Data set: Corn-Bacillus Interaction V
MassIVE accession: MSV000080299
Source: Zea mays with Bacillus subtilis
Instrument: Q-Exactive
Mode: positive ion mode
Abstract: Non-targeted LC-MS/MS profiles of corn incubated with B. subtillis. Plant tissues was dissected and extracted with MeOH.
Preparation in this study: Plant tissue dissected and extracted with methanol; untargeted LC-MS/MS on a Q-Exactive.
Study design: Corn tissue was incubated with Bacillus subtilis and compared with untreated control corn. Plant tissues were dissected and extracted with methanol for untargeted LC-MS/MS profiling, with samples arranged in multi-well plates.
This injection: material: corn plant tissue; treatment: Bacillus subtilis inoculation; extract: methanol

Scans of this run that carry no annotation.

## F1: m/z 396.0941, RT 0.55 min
98.9753 10
116.9865 6
128.9865 7
138.0548 8
140.0684 8
166.0513 6
185.0420 40
219.0175 45
231.0476 100
232.0509 9
233.0275 10
237.0283 50
368.0647 9
396.0937 77

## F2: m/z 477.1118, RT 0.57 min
120.0808 38
161.0208 49
162.0260 6
166.0862 29
192.0660 5
242.1001 8
281.1535 6
298.0708 5
330.0951 9
331.0842 15
332.0878 5
354.0656 7
404.0951 100
405.0977 23

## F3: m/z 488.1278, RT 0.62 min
94.0264 7
112.0369 31
139.0407 3
160.0370 3
188.0316 13
204.0632 100
205.0667 12
229.0589 5
247.0696 4
259.0687 32
260.0714 6
277.0501 4
277.0791 74
278.0820 10

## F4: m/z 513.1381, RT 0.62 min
112.0368 35
139.0406 12
140.0681 27
166.0517 13
188.0343 13
204.0632 100
229.0620 12
259.0455 71
259.0725 74
260.0755 11
277.0791 87
278.0876 12
303.1064 11
309.0896 16

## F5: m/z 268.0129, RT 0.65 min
116.9661 14
130.9819 40
136.0617 16
155.0016 35
173.0122 68
175.0280 17
180.0114 20
186.9914 42
201.0070 38
205.0020 24
219.0177 64
237.0286 18
244.9967 79
263.0070 100

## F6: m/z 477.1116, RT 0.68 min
139.0407 2
140.0680 10
161.0210 53
162.0245 4
193.0476 5
202.9664 4
262.9841 5
330.0950 4
331.0781 20
332.0866 4
404.0190 3
404.0952 100
405.0985 24
406.1082 4

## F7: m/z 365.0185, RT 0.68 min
173.0123 16
185.0419 49
186.9912 15
197.0118 24
201.0069 16
203.0524 46
204.0268 55
213.0068 15
215.0227 100
219.0208 19
233.0334 20
244.9961 16
263.0115 21
281.0327 16

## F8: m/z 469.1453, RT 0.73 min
138.0549 89
152.0726 40
166.0502 28
203.0701 30
208.0607 61
230.0805 29
258.0754 79
259.0455 58
259.0730 39
276.0856 30
286.0698 27
305.0835 100
314.0647 24
359.0941 32

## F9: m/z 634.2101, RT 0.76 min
138.0564 40
139.0404 27
152.0724 27
166.0500 100
208.0606 76
258.0797 26
276.0912 20
291.0910 25
304.0860 25
314.0641 43
317.0758 39
318.1032 21
346.0944 42
387.0888 27

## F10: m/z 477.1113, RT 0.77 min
161.0210 61
162.0241 6
192.0637 5
193.0472 8
234.0407 4
330.0947 12
331.0844 31
332.0814 7
340.0793 18
341.0880 3
386.0853 5
404.0952 100
405.0988 22
477.1103 7

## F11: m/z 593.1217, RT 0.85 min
140.0684 9
147.0302 2
163.0519 2
185.0421 76
186.0488 5
202.0133 2
203.0529 20
231.0476 41
365.0776 5
382.0745 100
383.0774 21

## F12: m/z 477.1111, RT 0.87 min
161.0209 75
162.0242 8
193.0474 8
234.0376 8
330.0941 23
331.0845 32
340.0789 33
368.0817 6
386.0912 7
403.1180 6
404.0952 100
405.0993 19
441.0889 9
477.1122 12

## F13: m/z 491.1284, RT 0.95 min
160.0389 3
161.0211 47
166.0515 3
168.0308 5
192.0655 13
222.9923 4
241.0050 13
329.0851 19
330.0939 27
331.1021 9
386.0886 3
403.1181 3
418.1105 100
419.1139 20

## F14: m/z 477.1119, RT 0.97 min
147.0457 11
161.0211 72
266.0631 25
330.0941 28
331.0855 29
340.0800 33
342.1010 24
368.0798 14
403.1193 18
404.0950 100
405.0992 30
441.0902 33
459.1118 13
477.1107 22

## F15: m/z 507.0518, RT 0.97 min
84.9598 19
85.0292 7
132.1038 6
147.0458 8
168.0317 8
214.0151 25
215.0230 16
222.9915 79
240.9800 7
241.0020 100
242.0090 9
268.0173 7
342.0343 6
360.0391 21

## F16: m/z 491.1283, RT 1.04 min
160.0386 9
161.0210 46
163.0413 14
192.0658 12
241.0057 9
329.0898 20
330.0938 46
340.0800 36
368.0802 11
386.0912 13
403.1171 9
418.1111 100
419.1134 25
491.1294 28

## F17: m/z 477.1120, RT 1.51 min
139.0403 6
160.0381 7
161.0211 50
163.0414 25
180.0311 6
226.0204 51
276.9990 38
315.0201 26
315.0691 10
331.0815 14
333.0306 17
403.1155 9
404.0941 100
405.1064 22

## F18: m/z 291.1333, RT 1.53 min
84.9597 17
95.0863 3
102.9714 2
107.0864 1
147.0454 3
191.0402 1
260.1186 4
261.0866 24
262.0941 4
268.0165 5
276.1101 35
277.1179 8
286.0258 4
291.1332 100

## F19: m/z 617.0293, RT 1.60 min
131.0014 16
150.9915 31
158.9963 19
163.0390 100
177.0071 24
208.9969 14
220.9971 17
237.0071 61
255.0177 23
264.9863 35
273.0317 12
282.9968 17
436.9867 13
454.9977 65

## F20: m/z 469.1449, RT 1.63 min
110.0612 19
138.0549 100
139.0604 12
152.0728 13
163.0390 56
166.0497 67
196.0602 29
203.0702 18
230.0810 25
238.0749 14
244.0638 11
258.0755 43
286.0755 11
290.1068 18

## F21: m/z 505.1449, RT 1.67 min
85.0292 11
127.0404 5
136.0410 4
145.0515 9
160.0374 8
163.0414 4
164.0342 100
165.0398 4
182.0446 16
340.0855 4
385.1080 3
417.1263 11
455.1140 4
505.1523 5

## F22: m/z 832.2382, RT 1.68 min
185.0449 7
188.0346 8
350.0438 5
350.0846 100
351.0879 18
366.0382 2
366.0796 40

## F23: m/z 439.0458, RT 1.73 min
158.9738 35
163.0411 21
203.0227 26
213.0072 21
216.9794 20
231.0175 35
234.9900 72
237.0073 20
249.0282 22
255.0174 100
261.9790 25
273.0276 72
393.0495 23
411.0602 44

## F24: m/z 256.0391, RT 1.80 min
84.9597 8
140.0707 2
191.9965 12
209.9792 3
210.0073 100
211.0108 10
228.0180 51
229.0213 5
233.0231 8
238.0016 4
251.0378 3

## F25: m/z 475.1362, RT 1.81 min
85.0293 9
86.0973 25
161.0229 29
163.0403 8
189.0677 20
193.0488 8
225.0768 23
267.0765 56
295.0706 44
313.0814 100
314.0860 16
315.0536 9
372.0745 22
404.1004 12

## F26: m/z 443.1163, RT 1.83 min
84.9597 16
128.0445 13
157.0474 13
158.0550 13
161.0210 43
185.0420 26
186.0498 32
193.0470 37
201.0368 25
274.0656 19
324.0815 12
355.0994 12
412.0978 27
443.1157 100

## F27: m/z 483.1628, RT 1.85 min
119.0501 8
138.0569 26
139.0390 47
147.0442 85
148.0486 7
166.0526 28
195.0113 84
196.0619 7
230.0844 7
248.0528 100
249.0588 9
258.0801 24
290.1052 9
447.3470 7

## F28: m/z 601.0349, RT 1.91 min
131.0016 16
147.0441 100
148.0473 10
149.0121 12
150.9914 20
158.9965 15
177.0071 19
239.0232 19
248.0528 24
257.0329 11
264.9864 25
282.9969 11
436.9876 10
454.9980 30

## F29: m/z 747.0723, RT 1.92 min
119.0492 10
147.0440 100
148.0475 8
158.9967 7
166.0499 5
177.0070 7
178.0498 31
196.0601 7
208.0607 7
221.0159 6
239.0226 19
257.0326 9
297.0277 6
411.0215 6

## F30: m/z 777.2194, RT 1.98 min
123.0440 5
137.0471 5
153.0543 6
166.0498 88
167.0533 8
181.0368 13
194.0447 100
195.0483 11
196.0604 58
197.0638 7
212.0552 35
224.0553 94
225.0592 12
242.0657 19
